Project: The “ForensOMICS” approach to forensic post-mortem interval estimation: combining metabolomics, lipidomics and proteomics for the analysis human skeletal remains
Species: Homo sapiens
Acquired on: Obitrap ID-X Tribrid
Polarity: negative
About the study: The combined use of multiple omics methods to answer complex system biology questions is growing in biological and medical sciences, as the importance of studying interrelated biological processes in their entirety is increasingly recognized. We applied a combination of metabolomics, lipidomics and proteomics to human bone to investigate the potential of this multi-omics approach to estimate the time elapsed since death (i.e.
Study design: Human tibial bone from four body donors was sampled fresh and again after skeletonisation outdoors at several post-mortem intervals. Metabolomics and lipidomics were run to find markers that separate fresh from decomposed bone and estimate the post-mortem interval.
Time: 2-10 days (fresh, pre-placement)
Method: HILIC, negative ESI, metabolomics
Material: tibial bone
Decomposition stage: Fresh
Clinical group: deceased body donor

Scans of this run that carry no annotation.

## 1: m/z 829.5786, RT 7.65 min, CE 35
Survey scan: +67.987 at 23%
97.065[1] / 100.914[1] / 123.081[1] / 125.096[28]
128.969[1] / 134.004[1] / 187.096[13] / 204.079[1]
209.078[3] / 214.939[1] / 218.067[1] / 243.122[7]
253.216[19] / 255.232[2] / 261.133[9] / 279.232[4]
281.247[25] / 281.833[1] / 394.813[1] / 401.703[1]
413.783[1] / 449.297[1] / 486.402[1] / 497.345[8]
519.328[5] / 523.359[1] / 523.502[1] / 525.377[9]
547.359[7] / 572.237[1] / 588.388[1] / 660.772[1]
737.971[1] / 761.590[26] / 769.612[4] / 829.577[100]

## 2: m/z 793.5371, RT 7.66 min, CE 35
99.008[14] / 101.917[8] / 109.065[15] / 121.889[12]
125.013[11] / 135.888[10] / 165.824[12] / 225.112[39]
255.232[87] / 269.247[37] / 270.250[17] / 281.246[40]
283.262[18] / 354.413[15] / 555.388[47] / 728.357[17]
733.554[100] / 747.578[52] / 793.533[96]

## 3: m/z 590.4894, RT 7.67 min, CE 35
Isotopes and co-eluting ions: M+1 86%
137.080[51] / 144.997[56] / 223.117[63] / 229.000[54]
506.875[67] / 537.969[56] / 590.487[100]

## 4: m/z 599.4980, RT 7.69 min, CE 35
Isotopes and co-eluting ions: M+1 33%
86.961[23] / 104.947[33] / 110.039[27] / 113.000[25]
175.917[25] / 184.114[25] / 222.932[26] / 241.980[28]
287.202[26] / 463.272[100] / 508.082[27] / 553.322[32]

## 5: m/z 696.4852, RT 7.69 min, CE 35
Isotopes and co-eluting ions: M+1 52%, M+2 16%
99.925[3] / 100.933[95] / 115.920[56] / 158.975[100]

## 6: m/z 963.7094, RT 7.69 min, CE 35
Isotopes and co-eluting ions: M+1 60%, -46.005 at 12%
148.946[35] / 149.925[31] / 151.151[30] / 159.038[34]
185.231[35] / 238.151[48] / 253.216[51] / 255.232[49]
281.247[100] / 287.229[37] / 293.209[59] / 306.155[38]
733.832[43] / 808.580[40]

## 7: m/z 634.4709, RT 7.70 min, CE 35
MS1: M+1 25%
96.959[100] / 96.969[26] / 143.000[6] / 172.881[7]
249.180[8] / 265.153[6] / 326.917[7] / 520.238[8]

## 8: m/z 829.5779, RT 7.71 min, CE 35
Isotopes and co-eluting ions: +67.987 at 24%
92.903[1] / 97.065[1] / 106.137[2] / 125.096[27]
132.135[2] / 162.811[2] / 181.962[2] / 187.096[16]
209.077[2] / 243.122[7] / 253.216[21] / 261.132[7]
279.231[4] / 281.247[31] / 328.888[2] / 345.089[3]
497.346[9] / 519.327[6] / 525.377[11] / 531.557[2]
547.359[4] / 650.466[2] / 761.590[27] / 769.612[5]
829.577[100]

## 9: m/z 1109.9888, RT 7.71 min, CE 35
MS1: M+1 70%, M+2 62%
109.149[9] / 166.111[10] / 177.012[10] / 205.159[12]
259.833[12] / 274.874[11] / 348.862[14] / 419.759[13]
481.851[14] / 572.480[100] / 614.536[15]

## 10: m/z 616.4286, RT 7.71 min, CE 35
78.918[27] / 82.099[3] / 375.238[11] / 390.700[3]
462.284[7] / 480.295[100] / 480.335[4] / 490.261[3]
554.314[4] / 570.345[66]

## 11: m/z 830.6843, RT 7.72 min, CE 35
125.096[6] / 168.042[2] / 187.096[4] / 220.146[3]
221.153[10] / 224.068[1] / 236.104[11] / 243.123[1]
253.216[3] / 254.219[1] / 255.232[2] / 279.231[74]
281.247[13] / 282.249[2] / 283.263[35] / 293.174[8]
328.753[1] / 403.934[1] / 422.001[1] / 508.339[3]
519.926[1] / 526.379[2] / 762.594[7] / 770.567[100]
776.290[1] / 785.923[1]

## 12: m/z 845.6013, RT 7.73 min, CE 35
89.022[2] / 93.960[4] / 93.963[6] / 99.008[20]
111.853[3] / 112.985[16] / 117.074[3] / 125.096[8]
147.005[4] / 150.839[3] / 163.112[7] / 174.156[4]
181.122[15] / 207.101[32] / 225.112[100] / 243.122[33]
255.012[5] / 281.247[95] / 299.149[12] / 317.158[17]
445.183[5] / 581.404[91] / 663.991[4] / 717.590[13]
728.831[4]

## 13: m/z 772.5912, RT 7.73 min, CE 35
91.904[1] / 100.933[1] / 108.900[2] / 148.915[2]
158.974[2] / 173.967[2] / 199.894[2] / 204.164[3]
279.089[2] / 375.237[9] / 408.435[3] / 462.284[70]
480.293[4] / 486.558[3] / 489.324[4] / 529.961[3]
553.346[3] / 564.534[7] / 594.381[100] / 685.801[3]
726.477[57] / 726.586[43]

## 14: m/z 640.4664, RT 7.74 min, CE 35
102.956[100] / 144.121[16] / 198.802[17] / 237.206[17]
322.686[16] / 484.134[17] / 486.236[15] / 508.953[18]
532.425[16]

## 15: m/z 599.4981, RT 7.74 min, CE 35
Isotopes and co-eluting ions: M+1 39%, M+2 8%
91.118[17] / 191.014[15] / 239.236[17] / 258.784[18]
286.182[16] / 300.735[17] / 463.272[100] / 553.321[25]

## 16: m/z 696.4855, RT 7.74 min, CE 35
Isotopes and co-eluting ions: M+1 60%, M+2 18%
83.050[1] / 99.925[2] / 100.933[100] / 115.920[46]
116.928[2] / 130.983[1] / 158.975[96]

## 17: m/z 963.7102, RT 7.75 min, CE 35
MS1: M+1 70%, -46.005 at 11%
112.985[48] / 115.076[27] / 131.165[25] / 173.965[33]
213.989[30] / 220.826[27] / 244.953[35] / 253.216[66]
255.232[47] / 266.084[29] / 280.329[31] / 281.247[100]
289.725[29] / 330.704[40] / 411.951[33] / 630.484[35]
637.158[41] / 639.539[34] / 690.932[35] / 928.487[33]

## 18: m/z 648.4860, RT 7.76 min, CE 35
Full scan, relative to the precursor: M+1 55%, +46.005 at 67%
90.116[4] / 106.096[5] / 110.975[100] / 235.839[4]
239.124[3] / 254.051[4] / 287.277[4] / 320.852[4]
446.955[4] / 466.285[4] / 480.296[5] / 628.157[4]
639.722[4]

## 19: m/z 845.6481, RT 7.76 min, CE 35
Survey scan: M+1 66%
106.900[29] / 110.975[26] / 112.985[41] / 113.893[24]
164.792[35] / 166.926[34] / 208.105[55] / 212.254[32]
225.112[54] / 239.979[52] / 274.891[41] / 281.247[100]
288.111[39] / 583.413[57] / 605.646[45]

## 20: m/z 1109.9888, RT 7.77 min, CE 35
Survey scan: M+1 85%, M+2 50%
108.099[12] / 109.018[14] / 122.860[17] / 129.839[15]
147.923[14] / 162.993[17] / 169.107[16] / 171.882[16]
189.898[16] / 246.214[19] / 375.788[22] / 435.321[20]
572.479[100]

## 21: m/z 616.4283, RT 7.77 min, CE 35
78.918[20] / 268.223[2] / 325.273[3] / 375.237[12]
426.935[3] / 447.748[3] / 462.285[13] / 480.295[100]
533.289[3] / 541.748[2] / 545.463[3] / 552.336[5]
554.314[5] / 570.345[61]

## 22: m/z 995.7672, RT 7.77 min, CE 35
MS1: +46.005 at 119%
123.853[36] / 128.951[41] / 151.978[40] / 155.154[39]
201.985[50] / 253.084[51] / 281.248[100] / 341.327[57]
364.163[51] / 587.445[58]

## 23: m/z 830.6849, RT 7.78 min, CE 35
96.960[4] / 120.095[3] / 125.096[22] / 126.100[5]
171.997[5] / 187.096[11] / 192.943[5] / 221.154[21]
236.104[24] / 243.122[8] / 255.232[16] / 256.234[10]
279.231[78] / 280.234[9] / 281.247[17] / 283.263[25]
293.174[33] / 379.258[6] / 469.032[6] / 497.388[6]
500.366[8] / 543.792[6] / 714.980[6] / 715.139[6]
762.593[33] / 770.568[100]

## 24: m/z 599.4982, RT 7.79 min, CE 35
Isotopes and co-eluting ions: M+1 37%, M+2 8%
80.755[7] / 82.153[9] / 138.385[7] / 149.661[8]
161.517[9] / 168.426[8] / 169.671[7] / 173.400[27]
173.409[100] / 201.365[8] / 308.475[8] / 463.273[37]
500.639[8] / 553.321[17] / 566.094[8]

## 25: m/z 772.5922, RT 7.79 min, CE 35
100.933[4] / 103.097[2] / 103.929[2] / 115.920[4]
123.868[3] / 144.182[3] / 151.059[2] / 158.122[3]
158.975[4] / 267.117[3] / 325.944[3] / 369.908[3]
375.237[9] / 376.130[4] / 462.284[63] / 480.293[4]
489.324[6] / 564.531[6] / 594.380[100] / 606.626[3]
726.410[4] / 726.477[69] / 726.586[23]

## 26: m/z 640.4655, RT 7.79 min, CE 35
102.956[92] / 117.920[90] / 329.189[100] / 333.243[91]
341.667[100]

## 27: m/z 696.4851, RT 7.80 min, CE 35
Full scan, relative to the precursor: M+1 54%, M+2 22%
83.050[4] / 100.933[99] / 106.091[3] / 115.920[51]
158.975[100] / 280.349[3] / 310.709[3] / 465.878[3]
599.445[3]

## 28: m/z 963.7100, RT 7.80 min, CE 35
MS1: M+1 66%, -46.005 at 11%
112.985[57] / 140.983[31] / 178.207[34] / 186.055[35]
212.780[36] / 253.216[46] / 255.231[98] / 273.889[47]
281.247[100] / 293.211[99] / 463.803[44] / 511.523[53]
536.214[49] / 913.640[53]

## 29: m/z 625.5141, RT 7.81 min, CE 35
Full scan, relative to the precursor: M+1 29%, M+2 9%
188.996[57] / 236.104[54] / 291.120[50] / 293.174[100]
315.062[73] / 374.407[49] / 377.083[51] / 447.159[92]
579.259[81]

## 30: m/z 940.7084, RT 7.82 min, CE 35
96.025[39] / 99.016[41] / 99.094[34] / 103.882[45]
105.886[46] / 106.902[37] / 115.075[45] / 134.178[55]
284.956[79] / 484.665[100] / 525.588[79] / 541.693[80]
621.076[80] / 725.726[81]

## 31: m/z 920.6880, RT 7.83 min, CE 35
100.933[16] / 104.876[12] / 151.817[17] / 234.274[23]
519.677[22] / 741.606[36] / 742.606[100] / 852.518[30]

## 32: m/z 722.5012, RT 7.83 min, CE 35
83.050[100] / 84.054[15] / 100.934[64] / 115.921[33]
145.051[19] / 148.012[6] / 158.976[70] / 167.009[6]
219.088[6] / 255.234[25] / 256.236[16] / 257.231[8]
265.331[8] / 281.249[19] / 282.252[15] / 302.279[8]
355.720[8] / 410.082[6] / 457.318[18] / 458.322[39]
484.336[17] / 637.829[7]

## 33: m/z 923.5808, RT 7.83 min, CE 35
109.145[16] / 112.985[27] / 115.017[16] / 123.927[17]
134.000[18] / 187.096[26] / 193.937[28] / 255.852[22]
264.278[23] / 281.247[25] / 342.204[33] / 366.099[22]
493.273[30] / 523.444[25] / 638.115[26] / 855.593[100]

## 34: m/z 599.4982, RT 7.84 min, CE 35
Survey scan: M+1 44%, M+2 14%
146.126[16] / 184.203[14] / 241.284[20] / 266.914[18]
463.272[100] / 553.321[52]

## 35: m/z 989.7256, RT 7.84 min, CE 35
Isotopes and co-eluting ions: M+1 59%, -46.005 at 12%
103.015[27] / 107.049[30] / 112.985[65] / 119.002[30]
123.967[32] / 123.998[36] / 211.031[40] / 230.926[42]
279.231[87] / 281.246[100] / 489.775[55] / 813.540[46]

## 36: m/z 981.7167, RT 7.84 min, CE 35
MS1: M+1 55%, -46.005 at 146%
108.978[38] / 112.985[72] / 115.138[36] / 120.879[32]
255.231[100] / 281.110[54] / 336.739[53] / 351.333[56]
509.267[69] / 672.175[65] / 822.629[66] / 981.729[67]

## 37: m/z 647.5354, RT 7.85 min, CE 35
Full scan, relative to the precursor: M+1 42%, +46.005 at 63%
84.009[100] / 85.953[70] / 149.035[68] / 158.083[68]
249.290[81] / 285.761[68] / 291.875[83] / 294.207[72]
344.827[69] / 514.232[73]

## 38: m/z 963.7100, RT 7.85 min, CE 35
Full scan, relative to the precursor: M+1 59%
115.076[27] / 115.995[14] / 116.055[14] / 144.874[16]
145.041[17] / 185.101[22] / 249.057[20] / 253.216[43]
255.232[100] / 256.885[22] / 281.247[66] / 293.210[65]
295.226[53] / 303.039[23] / 303.265[19] / 309.205[30]
555.442[29] / 620.748[25] / 795.554[24]

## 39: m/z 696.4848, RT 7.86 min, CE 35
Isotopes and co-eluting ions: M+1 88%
100.933[90] / 112.003[40] / 115.920[44] / 117.924[57]
158.974[100] / 159.949[44] / 176.169[48] / 208.217[45]
355.177[54] / 569.617[50]

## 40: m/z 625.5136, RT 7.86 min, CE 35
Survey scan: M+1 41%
114.047[39] / 123.903[38] / 221.154[61] / 293.174[83]
315.062[61] / 412.163[43] / 442.278[38] / 447.159[100]
618.458[40]
